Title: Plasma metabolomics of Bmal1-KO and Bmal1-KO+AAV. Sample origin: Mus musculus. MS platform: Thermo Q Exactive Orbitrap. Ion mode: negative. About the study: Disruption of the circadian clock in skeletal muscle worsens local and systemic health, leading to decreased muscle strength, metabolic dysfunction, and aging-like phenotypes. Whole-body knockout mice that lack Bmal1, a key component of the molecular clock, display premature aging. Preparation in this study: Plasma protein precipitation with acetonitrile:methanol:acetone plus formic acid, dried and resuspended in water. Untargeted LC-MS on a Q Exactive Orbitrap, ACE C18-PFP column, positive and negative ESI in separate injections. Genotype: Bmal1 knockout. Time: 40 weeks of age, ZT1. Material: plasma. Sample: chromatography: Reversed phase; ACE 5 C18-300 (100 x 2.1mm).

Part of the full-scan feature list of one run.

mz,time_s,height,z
300.010,562,1.3e5,1
250.124,562,9.5e4,-
268.155,562,5.0e5,1
313.080,563,4.4e5,1
193.050,563,4.1e5,1
386.031,563,3.2e5,1
365.085,563,1.6e5,1
172.868,563,6.5e5,-
136.910,563,4.8e5,-
231.931,563,4.6e5,1
128.878,563,4.6e5,-
212.002,563,3.5e5,-
232.082,563,3.4e5,-
102.948,563,3.1e5,-
182.896,563,3.0e5,-
132.868,563,2.6e5,-
134.865,563,2.6e5,-
258.915,563,2.4e5,-
187.941,563,2.3e5,-
138.907,563,1.7e5,-
158.846,563,1.6e5,-
283.081,563,1.5e5,-
188.933,563,1.5e5,-
206.081,563,1.5e5,-
144.943,563,1.4e5,-
326.902,563,1.3e5,-
207.930,563,1.2e5,-
190.050,563,1.2e5,-
152.978,563,1.1e5,-
104.954,563,1.1e5,-
172.097,563,1.0e5,-
308.864,563,1.0e5,-
206.045,563,1.0e5,-
229.916,563,9.5e4,-
336.858,563,9.3e4,-
248.886,563,9.2e4,-
178.050,563,8.6e4,-
192.067,563,8.1e4,-
136.863,563,8.0e4,-
240.911,563,7.7e4,-
79.956,564,2.5e5,-
319.130,564,2.0e5,1
328.964,564,1.4e5,1
229.017,564,2.8e5,1
444.078,564,9.7e4,-
199.297,564,8.4e4,-
334.981,564,5.3e5,1
256.965,564,2.6e5,1
344.936,564,2.0e5,-
217.017,564,1.6e5,-
173.118,564,1.1e5,-
311.020,564,9.9e4,-
273.170,564,2.7e5,-
209.079,565,7.4e5,1
283.984,565,1.3e5,-
389.091,565,1.3e5,-
385.092,565,2.3e5,1
277.067,565,8.6e4,-
426.062,565,6.4e5,1
414.152,565,8.0e4,1
158.061,565,1.8e5,-
318.046,565,8.1e4,1
431.121,566,7.3e5,1
262.025,566,3.5e5,1
347.124,566,3.4e5,1
303.991,566,2.5e5,1
334.025,566,2.0e5,1
288.028,566,1.3e5,-
499.109,566,1.1e5,1
186.056,566,7.8e4,-
116.050,566,7.8e4,-
340.041,566,4.8e5,1
316.079,566,1.2e5,-
289.044,566,1.1e5,-
408.028,566,9.6e4,-
557.129,566,1.4e5,1
144.066,567,3.1e5,1
514.283,568,3.3e5,1
145.087,569,5.8e5,1
159.102,569,2.6e5,-
186.113,569,2.4e5,1
213.074,569,8.2e4,1
327.087,570,1.3e5,1
229.108,570,7.9e4,1
198.113,570,9.3e4,1
363.017,571,1.1e5,1
317.114,572,7.7e4,1
336.997,572,1.1e5,1
121.065,572,1.8e5,1
79.956,572,9.2e4,-
269.010,572,7.3e5,1
197.082,573,1.2e5,1
485.106,573,1.0e5,1
409.223,573,9.7e4,1
272.054,574,5.6e5,1
160.077,574,2.1e5,1
956.483,574,1.0e5,1
200.093,575,3.9e5,1
156.103,575,1.3e5,1
198.113,575,9.4e4,1
